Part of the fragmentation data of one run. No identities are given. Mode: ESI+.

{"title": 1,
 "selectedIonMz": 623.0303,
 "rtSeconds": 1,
 "mass": [623.033, 540.007, 477.991, 558.016, 393.970, 475.994, 455.987, 415.972, 413.976, 541.009, 331.954, 351.960, 289.942, 329.962],
 "h": [100, 79, 24, 23, 15, 15, 14, 10, 9, 8, 6, 5, 4, 3]}

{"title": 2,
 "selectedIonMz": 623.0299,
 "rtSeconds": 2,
 "mass": [623.032, 540.007, 477.990, 558.019, 475.993, 393.973, 541.008, 455.991, 413.977, 415.972, 331.955, 351.962, 289.946, 353.954],
 "h": [100, 80, 32, 23, 13, 12, 12, 10, 8, 7, 7, 5, 4, 3]}

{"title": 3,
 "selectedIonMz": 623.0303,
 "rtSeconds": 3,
 "mass": [623.032, 540.006, 477.991, 558.016, 475.993, 455.987, 393.971, 415.975, 413.976, 541.006, 351.962, 457.988, 289.944, 331.954],
 "h": [100, 90, 35, 29, 18, 15, 14, 12, 11, 9, 6, 6, 5, 4]}

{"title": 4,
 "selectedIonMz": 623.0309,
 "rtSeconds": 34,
 "mass": [623.033, 540.007, 477.991, 558.018, 475.993, 455.986, 393.972, 541.008, 415.975, 413.976, 331.956, 289.943, 351.960, 457.980],
 "h": [100, 77, 31, 25, 15, 13, 13, 10, 9, 8, 6, 5, 5, 4]}

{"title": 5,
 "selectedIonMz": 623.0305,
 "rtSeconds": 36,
 "mass": [623.032, 540.006, 477.991, 558.014, 475.994, 455.987, 541.011, 393.972, 415.974, 413.978, 478.988, 331.958, 351.963, 125.993],
 "h": [100, 73, 27, 24, 14, 12, 12, 12, 11, 7, 5, 4, 4, 4]}

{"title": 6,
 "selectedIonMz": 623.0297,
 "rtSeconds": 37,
 "mass": [623.033, 540.007, 477.990, 558.017, 455.987, 475.994, 541.009, 393.972, 415.973, 413.979, 331.955, 351.960, 478.985, 457.986],
 "h": [100, 87, 34, 28, 15, 15, 13, 13, 10, 8, 8, 7, 5, 4]}

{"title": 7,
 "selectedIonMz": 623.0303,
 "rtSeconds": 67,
 "mass": [623.032, 540.007, 477.991, 558.018, 393.972, 455.989, 475.994, 413.975, 415.976, 541.010, 331.954, 354.940, 559.027, 351.959],
 "h": [100, 97, 30, 26, 14, 13, 13, 10, 8, 8, 6, 5, 4, 4]}

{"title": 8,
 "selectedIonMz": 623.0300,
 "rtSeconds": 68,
 "mass": [623.032, 540.007, 477.989, 558.017, 455.989, 475.995, 393.972, 541.011, 413.977, 415.974, 331.954, 289.942, 457.983, 373.962],
 "h": [100, 87, 27, 24, 16, 14, 13, 11, 10, 9, 7, 5, 5, 4]}

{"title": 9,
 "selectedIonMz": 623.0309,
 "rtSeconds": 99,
 "mass": [623.033, 540.006, 477.990, 558.017, 455.991, 393.971, 475.992, 331.952, 413.977, 415.975, 351.961, 541.007, 457.984, 289.942],
 "h": [100, 90, 30, 26, 17, 16, 14, 12, 11, 10, 10, 8, 7, 6]}

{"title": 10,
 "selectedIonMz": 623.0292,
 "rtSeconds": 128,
 "mass": [623.033, 540.006, 558.017, 477.989, 475.992, 393.971, 455.988, 415.973, 541.007, 351.962, 413.979, 331.954, 478.986, 457.981],
 "h": [100, 86, 31, 29, 20, 17, 15, 14, 11, 10, 9, 7, 7, 5]}

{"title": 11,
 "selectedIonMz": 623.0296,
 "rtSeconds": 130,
 "mass": [623.031, 540.006, 477.989, 558.018, 393.972, 475.996, 455.987, 541.008, 415.974, 413.977, 351.958, 331.952, 333.948, 391.977],
 "h": [100, 87, 35, 28, 21, 18, 17, 11, 10, 8, 7, 5, 5, 5]}

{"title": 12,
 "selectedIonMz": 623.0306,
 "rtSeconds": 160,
 "mass": [623.032, 540.006, 477.989, 558.017, 475.994, 455.987, 393.972, 541.009, 413.978, 415.972, 331.951, 559.020, 457.981, 333.949],
 "h": [100, 78, 30, 28, 22, 17, 16, 12, 12, 11, 9, 6, 4, 4]}

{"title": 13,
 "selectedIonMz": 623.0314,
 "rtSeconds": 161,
 "mass": [623.032, 540.007, 477.990, 558.017, 455.987, 393.971, 475.996, 331.954, 541.009, 415.973, 351.961, 413.980, 289.944, 353.955],
 "h": [100, 83, 38, 28, 18, 16, 16, 10, 9, 9, 9, 8, 7, 7]}

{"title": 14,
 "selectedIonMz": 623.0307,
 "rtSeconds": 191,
 "mass": [623.031, 540.005, 477.989, 558.017, 455.988, 475.996, 393.971, 541.007, 415.971, 331.954, 413.979, 395.967, 289.943, 478.997],
 "h": [100, 88, 27, 26, 20, 18, 15, 10, 9, 8, 7, 5, 5, 4]}

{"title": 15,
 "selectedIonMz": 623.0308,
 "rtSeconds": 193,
 "mass": [623.031, 540.007, 477.988, 558.018, 393.971, 475.993, 455.987, 541.014, 413.978, 415.972, 331.955, 289.943, 559.020, 478.990],
 "h": [100, 74, 34, 34, 21, 19, 16, 11, 11, 11, 8, 7, 7, 6]}

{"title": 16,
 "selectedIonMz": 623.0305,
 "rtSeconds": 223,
 "mass": [540.006, 623.034, 477.991, 558.019, 455.987, 475.996, 393.972, 541.006, 415.975, 413.979, 351.958, 331.957, 289.940, 290.929],
 "h": [100, 99, 36, 32, 19, 19, 18, 13, 13, 10, 8, 7, 5, 5]}

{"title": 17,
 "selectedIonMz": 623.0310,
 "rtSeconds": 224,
 "mass": [623.031, 540.006, 477.989, 558.018, 475.995, 455.989, 393.974, 415.972, 331.953, 413.977, 541.012, 351.959, 353.956, 457.984],
 "h": [100, 80, 31, 26, 16, 15, 11, 8, 8, 8, 8, 5, 5, 4]}

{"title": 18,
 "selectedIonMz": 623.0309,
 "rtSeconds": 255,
 "mass": [623.032, 540.007, 477.991, 558.017, 393.973, 455.987, 475.996, 413.978, 541.011, 415.974, 331.955, 457.981, 289.944, 559.017],
 "h": [100, 83, 31, 27, 15, 13, 13, 11, 10, 10, 9, 7, 5, 5]}

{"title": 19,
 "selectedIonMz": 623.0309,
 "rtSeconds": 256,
 "mass": [623.033, 540.005, 558.018, 477.989, 393.970, 475.995, 455.988, 415.971, 413.977, 541.014, 289.941, 351.963, 333.950, 291.939],
 "h": [100, 91, 27, 27, 16, 15, 15, 14, 8, 6, 4, 4, 4, 3]}

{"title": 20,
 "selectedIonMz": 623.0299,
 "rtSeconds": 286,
 "mass": [623.032, 540.007, 477.990, 558.018, 475.995, 393.971, 455.987, 541.013, 331.955, 413.981, 415.972, 351.959, 457.991, 353.956],
 "h": [100, 75, 34, 26, 14, 11, 10, 9, 8, 7, 7, 6, 5, 5]}

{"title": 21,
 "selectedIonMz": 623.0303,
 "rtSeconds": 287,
 "mass": [623.032, 540.006, 477.989, 558.017, 475.997, 415.973, 393.970, 413.979, 455.985, 331.952, 541.010, 457.983, 351.960, 329.959],
 "h": [100, 84, 33, 21, 17, 14, 13, 13, 13, 12, 11, 6, 6, 5]}

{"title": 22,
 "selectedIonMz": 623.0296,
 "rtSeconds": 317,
 "mass": [540.006, 623.032, 477.988, 558.018, 393.971, 475.993, 455.983, 413.977, 415.974, 331.954, 541.010, 353.955, 457.984, 351.962],
 "h": [100, 93, 34, 28, 17, 17, 12, 11, 10, 8, 7, 6, 6, 4]}

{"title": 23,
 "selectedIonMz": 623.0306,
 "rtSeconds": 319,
 "mass": [623.031, 540.007, 477.989, 558.018, 475.992, 455.990, 415.971, 393.971, 541.009, 413.973, 331.954, 289.944, 351.958, 290.927],
 "h": [100, 72, 33, 25, 17, 13, 13, 12, 9, 9, 7, 5, 5, 4]}

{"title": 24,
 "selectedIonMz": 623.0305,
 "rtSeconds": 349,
 "mass": [623.031, 540.006, 477.988, 558.018, 475.996, 393.971, 455.988, 415.974, 541.009, 413.976, 351.959, 353.952, 602.025, 559.017],
 "h": [100, 91, 41, 36, 22, 19, 17, 15, 12, 9, 8, 6, 6, 6]}

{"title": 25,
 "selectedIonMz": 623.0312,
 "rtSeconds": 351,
 "mass": [623.033, 540.005, 558.018, 477.990, 455.989, 393.970, 475.991, 413.978, 415.972, 541.012, 353.954, 331.955, 289.942, 351.962],
 "h": [100, 72, 32, 30, 15, 15, 13, 10, 8, 7, 6, 6, 5, 5]}

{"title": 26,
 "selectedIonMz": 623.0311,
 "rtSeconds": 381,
 "mass": [623.032, 540.006, 477.989, 558.018, 475.994, 455.990, 393.971, 413.978, 541.007, 415.973, 351.963, 331.956, 457.978],
 "h": [100, 81, 35, 29, 21, 18, 17, 12, 12, 8, 7, 7, 5]}

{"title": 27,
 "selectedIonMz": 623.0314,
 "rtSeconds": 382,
 "mass": [623.033, 540.006, 477.992, 558.018, 475.995, 455.991, 415.972, 393.972, 541.011, 413.979, 331.954, 289.945, 351.961, 457.982],
 "h": [100, 91, 36, 27, 17, 17, 11, 11, 10, 9, 7, 7, 5, 4]}

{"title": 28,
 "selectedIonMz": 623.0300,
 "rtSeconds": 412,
 "mass": [540.006, 623.031, 477.990, 558.016, 455.988, 475.993, 415.971, 393.972, 413.980, 331.954, 541.006, 457.983, 289.946, 290.927],
 "h": [100, 98, 35, 27, 14, 14, 12, 12, 10, 10, 8, 8, 5, 5]}

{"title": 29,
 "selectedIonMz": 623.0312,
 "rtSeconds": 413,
 "mass": [623.032, 540.006, 477.990, 558.015, 455.987, 475.990, 413.977, 393.970, 415.968, 541.014, 331.958, 559.022, 333.947, 373.960],
 "h": [100, 71, 34, 25, 12, 12, 11, 11, 11, 7, 6, 5, 5, 4]}

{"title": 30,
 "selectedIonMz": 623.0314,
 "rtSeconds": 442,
 "mass": [623.032, 540.006, 558.016, 477.988, 455.988, 393.972, 475.995, 413.979, 415.971, 541.010, 331.954, 351.962, 457.988, 289.946],
 "h": [100, 73, 36, 26, 16, 14, 12, 11, 9, 8, 5, 5, 5, 4]}

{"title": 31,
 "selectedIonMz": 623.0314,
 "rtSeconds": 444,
 "mass": [623.032, 540.005, 477.990, 558.017, 455.988, 475.992, 393.971, 415.978, 413.972, 541.012, 353.953, 333.949, 351.958, 331.953],
 "h": [100, 92, 29, 29, 17, 17, 14, 9, 8, 8, 7, 6, 5, 4]}

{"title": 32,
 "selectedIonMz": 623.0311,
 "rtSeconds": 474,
 "mass": [623.032, 540.006, 477.988, 558.015, 475.993, 393.972, 455.987, 415.974, 413.980, 541.010, 331.953, 457.984, 125.992, 290.932],
 "h": [100, 87, 29, 27, 16, 14, 14, 11, 9, 8, 8, 6, 6, 5]}

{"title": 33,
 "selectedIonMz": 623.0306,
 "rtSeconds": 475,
 "mass": [623.032, 540.006, 477.987, 558.016, 455.988, 475.995, 393.969, 415.973, 413.977, 331.956, 457.983, 541.007, 290.925, 351.959],
 "h": [100, 81, 30, 30, 17, 15, 14, 13, 12, 9, 8, 5, 5, 5]}

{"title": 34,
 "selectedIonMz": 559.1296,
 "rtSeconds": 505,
 "mass": [559.133, 301.212, 197.077, 288.849, 357.066, 184.890, 227.039],
 "h": [100, 8, 5, 4, 4, 4, 3]}

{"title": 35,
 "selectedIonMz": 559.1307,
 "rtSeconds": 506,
 "mass": [559.132, 357.081, 225.063, 301.056, 287.009, 358.061, 242.851, 360.063],
 "h": [100, 3, 3, 2, 2, 2, 1, 1]}

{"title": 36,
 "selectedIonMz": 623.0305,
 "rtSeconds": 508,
 "mass": [623.032, 540.008, 477.989, 558.017, 475.994, 393.967, 415.972, 413.978, 455.988, 331.952, 541.010, 457.981, 351.961, 125.992],
 "h": [100, 78, 25, 24, 15, 12, 11, 11, 11, 9, 9, 8, 5, 5]}

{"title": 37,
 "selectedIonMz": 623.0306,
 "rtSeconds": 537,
 "mass": [623.032, 540.005, 477.989, 558.019, 393.972, 475.995, 415.976, 455.987, 541.010, 413.976, 353.954, 331.951, 351.962, 291.936],
 "h": [100, 89, 33, 23, 17, 15, 14, 11, 10, 9, 5, 5, 5, 4]}

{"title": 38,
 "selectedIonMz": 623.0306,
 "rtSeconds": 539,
 "mass": [623.033, 540.006, 558.018, 477.988, 475.994, 455.989, 393.970, 415.975, 541.010, 413.976, 351.960, 457.983, 289.945, 411.977],
 "h": [100, 78, 35, 34, 19, 16, 14, 12, 11, 9, 7, 6, 5, 4]}

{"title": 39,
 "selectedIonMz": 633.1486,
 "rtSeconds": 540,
 "mass": [633.150, 299.062, 357.068, 300.063, 301.056, 356.070, 285.008, 224.063, 267.001, 223.065, 372.101, 225.043, 359.073, 362.020],
 "h": [100, 4, 4, 2, 2, 2, 2, 2, 2, 2, 1, 1, 1, 1]}

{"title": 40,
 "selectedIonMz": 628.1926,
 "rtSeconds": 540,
 "mass": [355.070, 223.065, 299.063, 285.010, 357.067, 371.097, 356.070, 300.064, 286.008, 372.109, 281.055, 359.034, 266.995, 360.040],
 "h": [100, 37, 33, 30, 27, 25, 24, 21, 18, 18, 14, 14, 13, 13]}

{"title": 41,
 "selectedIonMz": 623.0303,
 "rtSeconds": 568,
 "mass": [623.032, 540.005, 477.990, 558.015, 475.993, 455.987, 415.974, 393.973, 413.978, 351.960, 541.009, 331.955, 353.958, 457.987],
 "h": [100, 78, 33, 29, 19, 19, 16, 14, 14, 7, 7, 6, 5, 4]}

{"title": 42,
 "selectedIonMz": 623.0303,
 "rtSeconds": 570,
 "mass": [623.032, 540.007, 477.989, 558.016, 393.971, 475.994, 455.990, 413.979, 415.973, 541.009, 351.961, 331.954, 353.960, 457.981],
 "h": [100, 79, 36, 24, 14, 13, 10, 10, 8, 7, 6, 5, 5, 4]}

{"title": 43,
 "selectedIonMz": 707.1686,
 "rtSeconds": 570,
 "mass": [707.168, 357.066, 356.072, 224.065, 358.072, 355.061, 342.771, 80.948, 281.054, 299.060, 373.093, 359.028, 267.001, 297.087],
 "h": [100, 4, 3, 2, 2, 2, 2, 2, 2, 2, 2, 1, 1, 1]}

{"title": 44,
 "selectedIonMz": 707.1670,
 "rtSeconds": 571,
 "mass": [707.169, 355.069, 356.070, 357.064, 373.098, 359.026, 226.043, 360.032, 225.057, 285.009, 301.061, 223.068, 343.020, 283.048],
 "h": [100, 4, 3, 3, 2, 2, 2, 2, 2, 1, 1, 1, 1, 1]}

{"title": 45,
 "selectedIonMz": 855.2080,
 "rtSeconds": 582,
 "mass": [855.206, 184.888, 356.069, 355.076, 123.040, 284.818, 132.989, 80.947, 237.111, 209.079, 242.853, 371.114, 359.029, 64.978],
 "h": [100, 17, 15, 14, 13, 13, 11, 10, 10, 9, 9, 8, 8, 8]}

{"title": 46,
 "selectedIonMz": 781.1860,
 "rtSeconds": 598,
 "mass": [781.188, 356.073, 355.070, 357.072, 372.100, 299.067, 223.064, 371.103, 301.060, 430.085, 361.026, 297.086, 285.009, 286.012],
 "h": [100, 10, 10, 8, 6, 6, 6, 5, 4, 4, 4, 4, 3, 3]}

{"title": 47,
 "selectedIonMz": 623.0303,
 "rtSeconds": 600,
 "mass": [623.032, 540.006, 477.991, 558.017, 393.968, 475.993, 455.987, 415.977, 413.981, 541.011, 331.954, 289.943, 351.966, 478.988],
 "h": [100, 93, 32, 27, 22, 20, 19, 11, 9, 9, 6, 6, 5, 5]}

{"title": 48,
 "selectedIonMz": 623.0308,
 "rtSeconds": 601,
 "mass": [623.032, 540.007, 477.990, 558.017, 455.989, 475.992, 393.974, 541.010, 415.976, 413.976, 457.984, 331.954, 351.959, 289.943],
 "h": [100, 81, 26, 23, 15, 14, 13, 10, 7, 7, 6, 6, 6, 5]}

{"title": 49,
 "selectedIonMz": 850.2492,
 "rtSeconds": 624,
 "mass": [355.069, 371.101, 356.070, 429.088, 299.061, 372.102, 445.121, 223.065, 359.029, 297.081, 357.072, 281.049, 373.099, 430.094],
 "h": [100, 70, 44, 42, 33, 31, 24, 22, 19, 19, 19, 17, 16, 13]}

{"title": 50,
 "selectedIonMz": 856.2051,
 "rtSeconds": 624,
 "mass": [856.209, 357.068, 356.072, 355.070, 372.104, 358.068, 373.099, 371.101, 431.088, 301.061, 359.028, 430.089, 361.026, 300.070],
 "h": [100, 72, 42, 39, 29, 28, 26, 24, 23, 21, 16, 16, 16, 13]}

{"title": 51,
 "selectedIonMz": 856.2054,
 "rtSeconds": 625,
 "mass": [856.208, 357.071, 355.071, 356.068, 371.100, 373.099, 431.087, 372.103, 299.062, 374.098, 359.023, 447.118, 301.066, 430.091],
 "h": [100, 56, 46, 34, 31, 25, 25, 21, 17, 13, 11, 11, 10, 10]}

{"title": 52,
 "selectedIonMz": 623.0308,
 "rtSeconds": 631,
 "mass": [540.009, 623.032, 477.990, 558.020, 393.971, 455.990, 475.993, 415.973, 541.009, 351.959, 413.975, 331.954, 353.956, 291.938],
 "h": [100, 94, 36, 34, 22, 20, 20, 13, 11, 11, 8, 8, 7, 6]}

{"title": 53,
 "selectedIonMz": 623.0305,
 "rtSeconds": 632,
 "mass": [623.032, 540.006, 558.019, 477.992, 475.994, 393.970, 415.975, 541.008, 455.991, 413.975, 331.951, 457.983, 478.986, 351.962],
 "h": [100, 78, 31, 27, 20, 14, 13, 10, 9, 9, 7, 7, 6, 5]}

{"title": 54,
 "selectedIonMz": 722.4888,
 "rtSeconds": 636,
 "mass": [685.438, 686.438, 607.396, 551.331, 663.458, 664.460, 608.386, 608.416, 495.267, 552.338, 209.077, 197.076],
 "h": [100, 22, 22, 19, 9, 8, 7, 6, 5, 4, 4, 3]}

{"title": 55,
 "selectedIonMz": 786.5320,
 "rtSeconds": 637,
 "mass": [124.087, 607.389, 663.453, 551.331, 552.334, 608.400, 122.098, 664.470, 665.454, 495.273, 784.197, 783.188, 207.099, 768.545],
 "h": [100, 41, 38, 27, 17, 16, 11, 11, 9, 8, 7, 5, 5, 4]}

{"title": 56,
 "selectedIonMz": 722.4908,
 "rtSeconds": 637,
 "mass": [685.434, 686.441, 663.455, 551.328, 607.390, 495.268, 552.331, 664.463, 608.394, 496.277],
 "h": [100, 26, 15, 15, 14, 9, 7, 7, 5, 5]}

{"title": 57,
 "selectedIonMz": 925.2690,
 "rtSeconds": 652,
 "mass": [355.071, 371.102, 429.089, 356.071, 372.104, 445.118, 299.062, 373.098, 357.071, 431.089, 430.090, 446.121, 359.028, 341.019],
 "h": [100, 94, 50, 34, 33, 32, 27, 25, 18, 17, 16, 16, 16, 15]}

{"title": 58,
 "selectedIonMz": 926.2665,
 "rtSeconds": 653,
 "mass": [355.072, 371.102, 429.090, 445.119, 356.070, 359.029, 373.096, 372.103, 299.065, 430.088, 281.047, 357.070, 360.027, 223.062],
 "h": [100, 79, 37, 36, 29, 28, 27, 25, 22, 17, 15, 15, 13, 13]}

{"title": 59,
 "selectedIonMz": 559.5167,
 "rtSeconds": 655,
 "mass": [559.516, 293.136, 158.964, 80.949, 137.057, 225.071, 181.085, 349.159, 517.146],
 "h": [100, 9, 9, 8, 7, 7, 6, 6, 5]}

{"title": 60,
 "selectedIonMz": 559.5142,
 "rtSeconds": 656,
 "mass": [559.518, 519.259, 557.497, 351.152, 158.960, 107.970, 317.170, 409.217],
 "h": [100, 11, 7, 6, 6, 5, 4, 4]}

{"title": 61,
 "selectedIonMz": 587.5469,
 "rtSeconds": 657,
 "mass": [587.550, 585.455, 283.123, 177.090, 519.274, 183.065, 90.977, 301.181, 558.017, 585.396, 287.124],
 "h": [100, 48, 7, 6, 6, 6, 6, 5, 5, 5, 4]}

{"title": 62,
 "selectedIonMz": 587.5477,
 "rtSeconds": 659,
 "mass": [587.548, 585.447, 158.967, 123.040, 263.124, 90.977, 519.250, 425.215, 585.326, 177.091],
 "h": [100, 13, 4, 4, 4, 4, 4, 4, 3, 3]}

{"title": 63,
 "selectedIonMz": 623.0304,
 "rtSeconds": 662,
 "mass": [623.032, 540.006, 477.989, 475.993, 621.416, 455.981, 558.020, 351.962, 415.972, 541.015, 353.960, 413.980, 393.973, 333.956],
 "h": [100, 85, 24, 18, 17, 16, 14, 12, 9, 8, 7, 7, 6, 6]}

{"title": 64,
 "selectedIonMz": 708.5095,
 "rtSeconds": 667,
 "mass": [607.394, 551.327, 663.451, 495.264, 664.457, 608.394, 496.273, 705.531, 552.333, 665.469, 705.473, 687.470, 407.175, 609.389],
 "h": [100, 55, 54, 37, 37, 30, 17, 16, 13, 9, 7, 5, 5, 5]}

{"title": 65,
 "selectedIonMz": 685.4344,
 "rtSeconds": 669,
 "mass": [685.436],
 "h": [100]}

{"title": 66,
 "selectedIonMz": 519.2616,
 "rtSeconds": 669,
 "mass": [519.266, 517.379, 90.979, 123.043, 237.112, 235.136, 309.129, 293.133, 351.179, 209.083, 80.949, 158.966, 69.072],
 "h": [100, 21, 11, 9, 7, 7, 7, 6, 6, 6, 6, 6, 5]}

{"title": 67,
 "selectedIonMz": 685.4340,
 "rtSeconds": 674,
 "mass": [685.436],
 "h": [100]}

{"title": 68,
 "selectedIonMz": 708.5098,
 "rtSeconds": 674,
 "mass": [551.328, 607.394, 663.453, 495.266, 664.455, 608.398, 552.331, 496.272, 609.399, 665.463, 439.210, 553.340, 497.276],
 "h": [100, 100, 75, 52, 39, 37, 30, 13, 12, 10, 7, 5, 4]}

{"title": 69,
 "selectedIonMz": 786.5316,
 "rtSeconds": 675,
 "mass": [124.087, 663.455, 607.390, 122.097, 664.455, 551.328, 608.398, 123.100, 495.265, 552.340, 125.092, 553.340, 609.389, 226.954],
 "h": [100, 32, 30, 29, 24, 20, 8, 7, 7, 6, 6, 4, 4, 4]}

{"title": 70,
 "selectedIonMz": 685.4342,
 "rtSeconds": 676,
 "mass": [685.436],
 "h": [100]}

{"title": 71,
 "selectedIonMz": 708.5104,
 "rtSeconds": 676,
 "mass": [607.392, 551.331, 663.453, 495.267, 608.392, 664.458, 552.331, 496.267, 609.395, 439.203, 553.336, 708.508, 497.266, 665.473],
 "h": [100, 98, 67, 66, 46, 38, 30, 21, 9, 7, 6, 5, 4, 4]}

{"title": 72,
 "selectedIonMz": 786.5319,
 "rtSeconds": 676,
 "mass": [124.088, 663.457, 122.098, 607.390, 664.462, 551.328, 608.397, 552.336, 226.952, 495.267, 125.090, 609.406, 496.273, 665.455],
 "h": [100, 40, 35, 34, 21, 16, 12, 10, 8, 6, 6, 5, 5, 4]}

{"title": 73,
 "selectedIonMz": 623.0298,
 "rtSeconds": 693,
 "mass": [540.008, 623.030, 226.952, 558.017, 477.987, 393.973, 455.986, 216.919, 158.963, 415.969, 184.893, 457.994, 475.998, 277.177],
 "h": [100, 96, 42, 29, 27, 18, 17, 15, 15, 13, 13, 12, 11, 11]}

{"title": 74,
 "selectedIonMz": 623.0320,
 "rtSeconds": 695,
 "mass": [623.026, 540.007, 226.950, 477.992, 158.963, 455.982, 475.998, 90.976, 237.109, 379.206, 558.017, 541.004, 175.036, 416.960],
 "h": [100, 70, 39, 28, 19, 16, 16, 16, 13, 11, 11, 11, 11, 11]}

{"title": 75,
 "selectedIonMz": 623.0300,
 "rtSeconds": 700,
 "mass": [623.031, 540.009, 477.996, 226.953, 158.966, 476.003, 237.106, 216.922, 558.014, 90.978, 123.037, 621.377, 415.975, 619.431],
 "h": [100, 72, 34, 22, 20, 20, 18, 15, 14, 13, 12, 11, 11, 11]}

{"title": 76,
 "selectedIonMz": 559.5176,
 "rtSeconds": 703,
 "mass": [559.516, 90.977, 158.966, 226.952, 237.112, 519.252, 501.288, 179.109, 123.041, 473.382, 271.129, 229.043, 323.185, 216.923],
 "h": [100, 15, 13, 11, 9, 7, 6, 6, 6, 6, 5, 5, 5, 5]}

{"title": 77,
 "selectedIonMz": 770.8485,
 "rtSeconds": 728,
 "mass": [226.952, 362.927, 430.913, 158.965, 294.937, 498.900, 363.925],
 "h": [100, 40, 30, 10, 8, 7, 3]}

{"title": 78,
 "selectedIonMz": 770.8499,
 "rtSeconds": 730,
 "mass": [226.953, 362.927, 430.914, 90.977, 158.964, 282.895, 280.888, 416.873, 183.003, 306.902, 294.940],
 "h": [100, 41, 27, 12, 11, 10, 7, 6, 5, 5, 5]}

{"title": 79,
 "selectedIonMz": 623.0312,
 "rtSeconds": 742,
 "mass": [623.032, 540.006, 477.990, 558.016, 475.994, 393.972, 455.988, 541.009, 415.973, 413.978, 331.953, 351.960, 457.985],
 "h": [100, 82, 33, 24, 18, 15, 14, 11, 10, 9, 7, 7, 4]}

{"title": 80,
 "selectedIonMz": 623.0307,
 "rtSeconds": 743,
 "mass": [623.032, 540.007, 477.990, 558.016, 393.972, 475.994, 455.990, 415.973, 413.976, 541.010, 331.954, 457.987, 351.959, 353.957],
 "h": [100, 75, 27, 25, 15, 13, 12, 9, 7, 7, 6, 6, 5, 4]}

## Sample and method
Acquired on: maXis
Run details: run type: blank
Title: IBD Severity Part 2 Human Samples
Accession: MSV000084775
